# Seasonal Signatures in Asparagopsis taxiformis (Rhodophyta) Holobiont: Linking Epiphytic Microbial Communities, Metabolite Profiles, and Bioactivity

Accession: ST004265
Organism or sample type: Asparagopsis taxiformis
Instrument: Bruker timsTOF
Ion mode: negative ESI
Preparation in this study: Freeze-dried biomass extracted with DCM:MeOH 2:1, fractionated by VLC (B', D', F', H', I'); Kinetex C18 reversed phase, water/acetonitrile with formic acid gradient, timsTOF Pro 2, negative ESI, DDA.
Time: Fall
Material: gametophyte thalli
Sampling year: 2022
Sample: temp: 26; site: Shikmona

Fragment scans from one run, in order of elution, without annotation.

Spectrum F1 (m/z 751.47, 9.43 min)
strong (>30%): 126.91 751.46

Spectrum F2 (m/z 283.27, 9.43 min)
strong (>30%): 282.25 283.26

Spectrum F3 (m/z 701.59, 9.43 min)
strong (>30%): 641.57 642.57
medium (5-30%): 126.90 312.29 313.29 456.27 643.58
weak (<5%): 437.26 641.14

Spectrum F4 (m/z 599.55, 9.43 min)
strong (>30%): 269.25
medium (5-30%): 126.91 270.25

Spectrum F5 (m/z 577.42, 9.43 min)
strong (>30%): 126.91 577.42
medium (5-30%): 227.20 229.18 243.18 243.20 269.25 270.25 329.28 335.18 349.21 351.03

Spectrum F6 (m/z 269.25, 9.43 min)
strong (>30%): 269.25

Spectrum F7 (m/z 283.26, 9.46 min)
strong (>30%): 283.27
medium (5-30%): 221.07 283.25

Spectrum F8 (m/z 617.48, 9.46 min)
strong (>30%): 363.18 364.18 531.37 532.38 601.44 602.45 617.48
medium (5-30%): 257.21

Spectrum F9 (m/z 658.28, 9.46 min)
strong (>30%): 126.91 284.26

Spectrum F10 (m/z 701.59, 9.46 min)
strong (>30%): 641.57 642.58
medium (5-30%): 126.90 312.29 313.29 330.28 496.28 643.58
weak (<5%): 255.23

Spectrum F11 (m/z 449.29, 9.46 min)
strong (>30%): 363.18 433.26
medium (5-30%): 205.12 364.18 405.29 434.26 435.26

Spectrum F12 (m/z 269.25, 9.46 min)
strong (>30%): 269.25
weak (<5%): 161.66

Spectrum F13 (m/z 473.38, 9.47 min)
strong (>30%): 473.39
medium (5-30%): 473.37

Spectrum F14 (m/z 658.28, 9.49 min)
strong (>30%): 126.91 145.56

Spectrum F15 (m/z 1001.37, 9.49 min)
strong (>30%): 1001.37
medium (5-30%): 126.91 591.42

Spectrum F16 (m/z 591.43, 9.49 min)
strong (>30%): 257.21 591.43
medium (5-30%): 161.10 187.58 243.20 258.22 333.21 349.21 350.21 533.35 536.35

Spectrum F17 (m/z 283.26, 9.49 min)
strong (>30%): 282.25 283.26
medium (5-30%): 283.25

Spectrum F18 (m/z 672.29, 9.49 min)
strong (>30%): 126.90 282.28 284.26 316.90 449.24

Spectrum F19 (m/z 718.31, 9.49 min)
strong (>30%): 126.91 312.29 313.29
medium (5-30%): 255.23 589.41

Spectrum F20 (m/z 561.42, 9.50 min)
strong (>30%): 126.91 227.20 561.42
medium (5-30%): 241.22 255.23 333.21

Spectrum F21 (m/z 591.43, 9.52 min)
strong (>30%): 257.21 591.43
medium (5-30%): 241.22 333.21 349.21 350.21 533.35
weak (<5%): 112.99 126.90 162.43 242.23 258.21

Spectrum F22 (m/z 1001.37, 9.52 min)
strong (>30%): 126.91 1001.37
medium (5-30%): 591.43 873.45 999.03

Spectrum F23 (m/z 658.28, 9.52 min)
strong (>30%): 126.91

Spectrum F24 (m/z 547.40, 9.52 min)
strong (>30%): 213.19 227.20 547.40
medium (5-30%): 172.84 216.83 228.20 319.19 333.21 501.46

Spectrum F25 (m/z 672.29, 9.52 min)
strong (>30%): 284.26
medium (5-30%): 126.91 282.28 305.00 448.24 468.25

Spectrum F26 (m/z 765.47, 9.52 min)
strong (>30%): 765.48
medium (5-30%): 126.91 253.22 301.21 529.26 763.46

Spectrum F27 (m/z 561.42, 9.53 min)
strong (>30%): 227.20 255.23 333.21 561.42
medium (5-30%): 126.91 225.19 239.20 501.42

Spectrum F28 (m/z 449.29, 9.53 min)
strong (>30%): 363.19 433.26
medium (5-30%): 364.19 382.20 434.26 435.26

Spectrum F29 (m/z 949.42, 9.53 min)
strong (>30%): 949.42
medium (5-30%): 126.91 617.46 618.49 786.67 821.50 822.51

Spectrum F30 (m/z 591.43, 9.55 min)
strong (>30%): 591.43
medium (5-30%): 161.10 241.22 242.22 257.21 258.22 349.21 350.21 533.35
weak (<5%): 122.97 126.90 156.50 271.23

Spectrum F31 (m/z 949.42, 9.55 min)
strong (>30%): 126.91 949.42
medium (5-30%): 473.38 617.49 821.49

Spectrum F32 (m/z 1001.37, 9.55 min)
strong (>30%): 1001.38
medium (5-30%): 126.90

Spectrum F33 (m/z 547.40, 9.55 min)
strong (>30%): 172.84 213.19 227.20 333.21 547.41
medium (5-30%): 126.90 228.20

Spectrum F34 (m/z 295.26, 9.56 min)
strong (>30%): 295.26

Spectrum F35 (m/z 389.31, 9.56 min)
strong (>30%): 329.29

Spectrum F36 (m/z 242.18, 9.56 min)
strong (>30%): 225.15 242.18

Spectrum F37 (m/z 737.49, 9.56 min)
strong (>30%): 255.23 737.45 737.48
medium (5-30%): 201.12 202.12 283.28 491.32

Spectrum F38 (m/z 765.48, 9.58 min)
strong (>30%): 765.48

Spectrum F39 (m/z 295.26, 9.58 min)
strong (>30%): 295.26
medium (5-30%): 134.00

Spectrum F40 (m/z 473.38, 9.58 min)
strong (>30%): 471.97 473.38

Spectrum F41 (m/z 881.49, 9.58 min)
strong (>30%): 126.90 881.49
medium (5-30%): 765.48 821.55

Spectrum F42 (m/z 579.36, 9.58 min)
strong (>30%): 126.91 533.35

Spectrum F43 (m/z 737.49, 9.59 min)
strong (>30%): 255.23 285.30 677.45 737.44 737.48
medium (5-30%): 406.18

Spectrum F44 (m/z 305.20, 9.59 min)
strong (>30%): 219.09 305.25

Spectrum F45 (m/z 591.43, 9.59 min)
strong (>30%): 349.20 591.43
medium (5-30%): 161.10 241.22 257.21 350.21 533.36

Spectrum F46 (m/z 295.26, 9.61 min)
strong (>30%): 295.26
medium (5-30%): 222.16

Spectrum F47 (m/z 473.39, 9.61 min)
strong (>30%): 473.38
medium (5-30%): 471.97

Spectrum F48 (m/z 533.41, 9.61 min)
strong (>30%): 473.38 474.39
medium (5-30%): 126.91 219.09 475.38 475.39
weak (<5%): 473.88 474.35 533.35

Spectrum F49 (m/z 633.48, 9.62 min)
strong (>30%): 633.48
medium (5-30%): 632.46

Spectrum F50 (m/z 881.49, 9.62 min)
strong (>30%): 126.91 881.49
medium (5-30%): 290.78

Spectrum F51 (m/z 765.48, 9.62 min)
strong (>30%): 765.48
weak (<5%): 225.01 765.68 765.73

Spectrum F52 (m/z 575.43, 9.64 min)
strong (>30%): 241.22 333.21 575.44
medium (5-30%): 126.91 239.20 240.20 242.22 321.17 334.21 573.42

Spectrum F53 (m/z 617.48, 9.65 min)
strong (>30%): 363.19 531.37 532.38 601.45 602.45 617.48
medium (5-30%): 141.01 364.18 365.18 533.38 603.46

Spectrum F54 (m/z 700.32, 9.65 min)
strong (>30%): 312.29 641.57
medium (5-30%): 313.30 456.27 476.27 642.58
weak (<5%): 126.90 264.99 285.00 496.29 496.53 497.29 521.42 540.27 656.42

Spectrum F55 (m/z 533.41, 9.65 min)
strong (>30%): 473.38 474.39
medium (5-30%): 126.91 475.38 533.36

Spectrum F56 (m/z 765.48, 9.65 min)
strong (>30%): 765.48
weak (<5%): 225.01 765.40

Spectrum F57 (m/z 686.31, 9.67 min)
strong (>30%): 126.90 641.57 642.58
medium (5-30%): 312.29 516.29

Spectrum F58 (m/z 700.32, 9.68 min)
strong (>30%): 312.29 641.57
medium (5-30%): 126.90 227.20 313.29 426.28 456.26 476.28 496.28 516.29 642.58
weak (<5%): 305.01 405.04 436.26 457.26 477.28 497.29

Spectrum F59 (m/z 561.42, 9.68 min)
strong (>30%): 227.20 561.42
medium (5-30%): 126.91 241.22 242.22 255.23 319.20 333.21 334.21

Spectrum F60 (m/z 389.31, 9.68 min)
strong (>30%): 329.29

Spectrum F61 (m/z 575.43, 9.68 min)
strong (>30%): 241.22 333.21 575.44
medium (5-30%): 239.20 240.21 257.21 321.17 334.21 365.16 407.14 509.26 573.43

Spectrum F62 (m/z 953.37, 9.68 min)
strong (>30%): 953.37
medium (5-30%): 126.90 787.67

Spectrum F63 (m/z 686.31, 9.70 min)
strong (>30%): 641.58
medium (5-30%): 305.00 312.29 580.28 642.55 642.57
